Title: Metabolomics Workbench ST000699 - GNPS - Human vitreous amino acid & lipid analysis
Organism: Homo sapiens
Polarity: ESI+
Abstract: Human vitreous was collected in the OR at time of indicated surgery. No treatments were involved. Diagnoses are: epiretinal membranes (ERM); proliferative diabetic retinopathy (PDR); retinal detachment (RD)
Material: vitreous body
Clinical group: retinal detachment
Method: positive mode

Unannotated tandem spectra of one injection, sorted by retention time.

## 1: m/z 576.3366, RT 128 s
strong (>30%): 88.1132 531.2722
medium (5-30%): 119.0854 133.0652 263.1313 397.1930
weak (<5%): 397.2057 411.1827

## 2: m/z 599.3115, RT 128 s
strong (>30%): 531.2736 599.3106
medium (5-30%): 69.0470 119.0845 133.0654 219.1740 263.1307 397.2063 411.1801
weak (<5%): 307.1157

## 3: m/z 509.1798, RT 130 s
strong (>30%): 492.2289 509.1767
medium (5-30%): 205.0421 223.0497 271.2148 321.0250 323.0355 378.1241 379.1011 421.0448 435.1674 436.1568 449.2023 453.1358
weak (<5%): 161.1329 241.0655 257.0929 279.1160 335.1640 346.0144 378.0999 436.1709

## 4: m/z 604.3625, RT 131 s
strong (>30%): 604.3612
medium (5-30%): 74.0999 531.2737
weak (<5%): 119.0838 207.1003 263.1653 602.4465

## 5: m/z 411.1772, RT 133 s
strong (>30%): 133.0652 310.1680 411.1758
medium (5-30%): 154.9742 369.2061
weak (<5%): 277.1079

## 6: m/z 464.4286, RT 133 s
strong (>30%): 88.1134 464.4315
medium (5-30%): 171.1369 447.1484
weak (<5%): 171.1548 447.3603

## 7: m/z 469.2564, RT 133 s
strong (>30%): 119.0856 469.2574
medium (5-30%): 133.0642 263.1368
weak (<5%): 128.9546

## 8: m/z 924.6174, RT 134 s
strong (>30%): 377.3275 394.3522
medium (5-30%): 195.1227 531.2720 924.6131

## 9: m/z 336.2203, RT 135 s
strong (>30%): 295.1935 313.2017
medium (5-30%): 295.1617

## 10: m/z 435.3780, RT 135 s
strong (>30%): 59.0626 229.0068 377.1947 435.3752
medium (5-30%): 165.0349 183.0417 379.1006 394.1656 395.2025
weak (<5%): 82.9917 83.0483 88.1149 102.1254 117.0045 147.0222 215.0820 295.2041 393.1772

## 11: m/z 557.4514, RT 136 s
strong (>30%): 301.2105
medium (5-30%): 437.2060 557.4476
weak (<5%): 59.0630 497.2112

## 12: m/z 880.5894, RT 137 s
strong (>30%): 531.2722 548.3021
medium (5-30%): 119.0844 151.0956 333.3011 350.3262 397.2026 880.5914
weak (<5%): 263.1308 411.1790

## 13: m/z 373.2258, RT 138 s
strong (>30%): 295.1961 313.2047 355.2127
medium (5-30%): 271.9410 289.9522 295.2162 315.1750 355.2332 355.3024 356.1149
weak (<5%): 172.9975 332.2816

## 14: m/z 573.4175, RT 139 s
strong (>30%): 453.1833 471.1954 573.4211
medium (5-30%): 256.9684 274.9835 383.3214 384.3206 411.1742 412.3312 412.3642 513.2043 532.1691
weak (<5%): 317.1739 355.2824 356.2787 489.2107 531.2676

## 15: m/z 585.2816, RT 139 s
strong (>30%): 585.2805
medium (5-30%): 371.2267 372.2296 437.1909 553.2587
weak (<5%): 89.0628 133.0855 134.0872 177.1112 178.1170 221.1434 283.1705 303.1241 328.2044 417.1931 435.2103 451.2015 459.2422 499.1898 567.4435 568.4525

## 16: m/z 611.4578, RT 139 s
strong (>30%): 295.1945 313.2044 551.4296
medium (5-30%): 355.2142 569.4424 611.4615
weak (<5%): 296.1968 372.2343 373.2288 437.1675 551.1557 551.9877

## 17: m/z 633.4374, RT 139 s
strong (>30%): 573.4152
medium (5-30%): 355.2756 377.1949 591.4168 592.4064
weak (<5%): 377.2220 453.1891 551.4390

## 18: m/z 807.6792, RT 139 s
strong (>30%): 295.1947 337.2404 551.4361 649.3808
medium (5-30%): 313.2032 431.1200 481.2752 493.3557 551.4722 747.3608 747.4006

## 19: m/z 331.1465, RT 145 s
strong (>30%): 220.1248 235.1480 331.1447
medium (5-30%): 91.0563 92.0601 149.0224 150.0283 205.1019 225.0633 251.1399 281.1082 313.1389 314.1506
weak (<5%): 119.0900 193.0370 204.9937 206.0853 223.1462 236.1200 237.1647 249.1488 271.9532

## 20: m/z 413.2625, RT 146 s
strong (>30%): 413.2651
medium (5-30%): 377.3137 377.3322
weak (<5%): 133.0658 223.0667 301.1354

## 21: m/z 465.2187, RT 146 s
strong (>30%): 220.1222 235.1483 331.1440
medium (5-30%): 223.1476 237.1640 251.1377 281.1075 299.1184 313.1365 338.9987 465.2154
weak (<5%): 119.0910 131.1016 219.1225 225.0649 270.8802 341.9741

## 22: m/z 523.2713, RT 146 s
strong (>30%): 523.2708
medium (5-30%): 59.0622
weak (<5%): 59.0755 331.1400 338.2546

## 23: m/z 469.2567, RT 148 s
strong (>30%): 119.0857 469.2557
medium (5-30%): 133.0688 263.1279 335.1804 409.0121
weak (<5%): 134.0876 135.0798 181.1011 201.1101 279.1252 322.9432

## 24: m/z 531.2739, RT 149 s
strong (>30%): 119.0858 531.2726
medium (5-30%): 133.0653 235.1468 307.1160 357.2233 397.2037 411.1860
weak (<5%): 243.1011 256.9665 261.1133 279.1213 356.2913 389.2119 471.2245

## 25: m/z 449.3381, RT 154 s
strong (>30%): 59.0632
medium (5-30%): 207.0844 212.9729 238.9502 388.9937 449.3375
weak (<5%): 57.0709

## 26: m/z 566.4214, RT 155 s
strong (>30%): 510.3540 566.4194
medium (5-30%): 184.0738 492.3468 525.2112
weak (<5%): 102.1288 104.1109

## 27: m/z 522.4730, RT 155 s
strong (>30%): 88.1138 505.2581 522.4752
medium (5-30%): 327.2684 378.2698
weak (<5%): 355.2696 356.3131

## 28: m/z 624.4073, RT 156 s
strong (>30%): 624.4084
medium (5-30%): 59.0625 88.1203 259.0134 438.2162 465.1729 531.2717
weak (<5%): 465.1906

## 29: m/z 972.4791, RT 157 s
strong (>30%): 637.3044
medium (5-30%): 581.2426 654.3301 972.4803

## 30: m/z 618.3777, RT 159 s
strong (>30%): 88.1134 618.3772
medium (5-30%): 531.2772
weak (<5%): 119.0861 133.0648 531.2581

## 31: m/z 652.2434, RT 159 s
strong (>30%): 635.2846
weak (<5%): 547.9511

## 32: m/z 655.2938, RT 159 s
strong (>30%): 582.2466 638.3080
medium (5-30%): 525.1810 526.1848 581.2437 637.3060

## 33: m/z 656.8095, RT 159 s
strong (>30%): 583.2486 637.3044 639.3123
medium (5-30%): 526.1826 527.1880 581.2407 582.2454 656.8109
weak (<5%): 525.1830 638.3068 654.3326

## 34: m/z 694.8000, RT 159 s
strong (>30%): 579.5358 581.2460 637.3023 686.2899 694.8032
medium (5-30%): 525.1829 583.2507 654.3321 656.2801 665.2696 677.4157
weak (<5%): 253.2584 565.2820 628.2470 665.2996 677.3812

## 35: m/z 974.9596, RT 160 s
strong (>30%): 637.3047 659.2866 974.9569
medium (5-30%): 581.2404 638.3047 639.3107 640.3158 654.3308
weak (<5%): 655.3380 966.4493

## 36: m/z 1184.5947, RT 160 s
strong (>30%): 531.2741 1184.6016
medium (5-30%): 397.2007 548.3011
weak (<5%): 637.3052

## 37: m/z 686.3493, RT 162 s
strong (>30%): 669.3300
medium (5-30%): 369.1829 613.2683 686.3576
weak (<5%): 557.2061 659.2846

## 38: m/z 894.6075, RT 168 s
strong (>30%): 151.0963 347.3164 364.3422
medium (5-30%): 531.2745 894.6093

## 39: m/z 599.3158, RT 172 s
strong (>30%): 531.2761 599.3079
medium (5-30%): 69.0472 119.0873 133.0703 263.1326 397.1975 538.9230
weak (<5%): 235.1508 330.9299 411.1795 538.9470 543.0836

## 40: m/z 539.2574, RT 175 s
strong (>30%): 159.0803 539.2542
medium (5-30%): 107.0503 175.0152 231.0788 483.1919
weak (<5%): 131.0493 131.0857 133.0638 141.0714 144.0563 145.0654 253.1237 479.2574

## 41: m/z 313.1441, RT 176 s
strong (>30%): 91.0558 149.0233 271.9305 313.1479
medium (5-30%): 59.0673 121.0272 205.0892 289.9444 295.1950

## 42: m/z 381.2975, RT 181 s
strong (>30%): 381.2993
medium (5-30%): 172.9454 240.9795 260.9529 260.9670 321.0511 321.2097
weak (<5%): 59.0647 214.9957 233.0048

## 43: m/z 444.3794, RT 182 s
strong (>30%): 59.0625 444.3813
medium (5-30%): 102.1310 165.0944 315.1859

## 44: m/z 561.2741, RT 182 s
strong (>30%): 113.0965 561.2770
medium (5-30%): 440.9539 456.9793
weak (<5%): 95.0863

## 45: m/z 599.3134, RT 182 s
strong (>30%): 119.0860 531.2689 599.3120
medium (5-30%): 69.0463 133.0652 217.1190 235.1479 243.0994 397.1930 538.9460
weak (<5%): 539.2836

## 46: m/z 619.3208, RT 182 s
strong (>30%): 88.1137
medium (5-30%): 59.0647 89.1167 119.0870 205.1292 397.2082 531.2646 531.2875 532.2778
weak (<5%): 88.0765 133.0642 449.1806

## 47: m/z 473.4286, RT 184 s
strong (>30%): 88.1135 473.4337
medium (5-30%): 59.0634 59.0668 59.0769 262.9258
weak (<5%): 59.0600

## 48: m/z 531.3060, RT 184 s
strong (>30%): 119.0868
medium (5-30%): 133.0656 263.1281 307.1177 397.2014 411.1813
weak (<5%): 235.1481 243.1023

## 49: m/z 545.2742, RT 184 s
strong (>30%): 229.0038 435.1707 545.2801
medium (5-30%): 165.0298 183.0426 355.2837 356.2946 361.1045 379.1049 383.3112
weak (<5%): 98.9841 327.2786

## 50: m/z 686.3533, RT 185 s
strong (>30%): 613.2715 669.3357
medium (5-30%): 369.1851 557.2105 686.3602
weak (<5%): 313.1270

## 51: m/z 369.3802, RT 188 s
strong (>30%): 324.3266 369.3839
weak (<5%): 266.9801

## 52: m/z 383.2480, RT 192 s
strong (>30%): 323.2263 341.2383
medium (5-30%): 383.2530
weak (<5%): 324.2356

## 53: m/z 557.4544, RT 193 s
strong (>30%): 59.0655 358.0662 372.2284
medium (5-30%): 357.0881 540.3768

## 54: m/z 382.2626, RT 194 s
strong (>30%): 323.2257
medium (5-30%): 341.2292 382.2633

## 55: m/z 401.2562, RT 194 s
strong (>30%): 323.2281
medium (5-30%): 341.2381 343.1815 383.2399 383.2538 383.2728 384.2253
weak (<5%): 175.0085

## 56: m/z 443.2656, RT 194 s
strong (>30%): 323.2264 341.2375 443.2632
medium (5-30%): 309.2086 327.2208 383.2480
weak (<5%): 401.2503 401.2719

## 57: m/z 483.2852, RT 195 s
strong (>30%): 113.0970 483.2885
medium (5-30%): 95.0875 323.2273 341.2395 371.2007 382.2520
weak (<5%): 215.0845 324.2515 341.1856 382.2851

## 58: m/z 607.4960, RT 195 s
strong (>30%): 323.2261 607.4983
medium (5-30%): 341.2368 547.2483

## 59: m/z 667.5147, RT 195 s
strong (>30%): 323.2263 607.4959 667.5186
medium (5-30%): 309.2120 327.2228 341.2365 383.2472 625.5095
weak (<5%): 345.2318 359.2527 401.2587 649.4827

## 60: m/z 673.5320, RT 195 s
strong (>30%): 329.2423 673.5346
medium (5-30%): 367.2849 389.2654
weak (<5%): 613.4960 631.5140

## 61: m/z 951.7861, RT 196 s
strong (>30%): 667.5192
medium (5-30%): 323.2267 607.4975 891.7685 951.7988

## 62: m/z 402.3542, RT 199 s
strong (>30%): 402.3542
medium (5-30%): 98.0952 174.1462 269.2520 344.3033
weak (<5%): 81.0719 83.0536 257.0069 340.3603

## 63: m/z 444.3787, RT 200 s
strong (>30%): 59.0636 324.2305 444.3783
medium (5-30%): 310.2079 342.2489
weak (<5%): 59.0914 255.1535 315.1750 323.2227 325.2274 341.2331 384.2444 384.2616
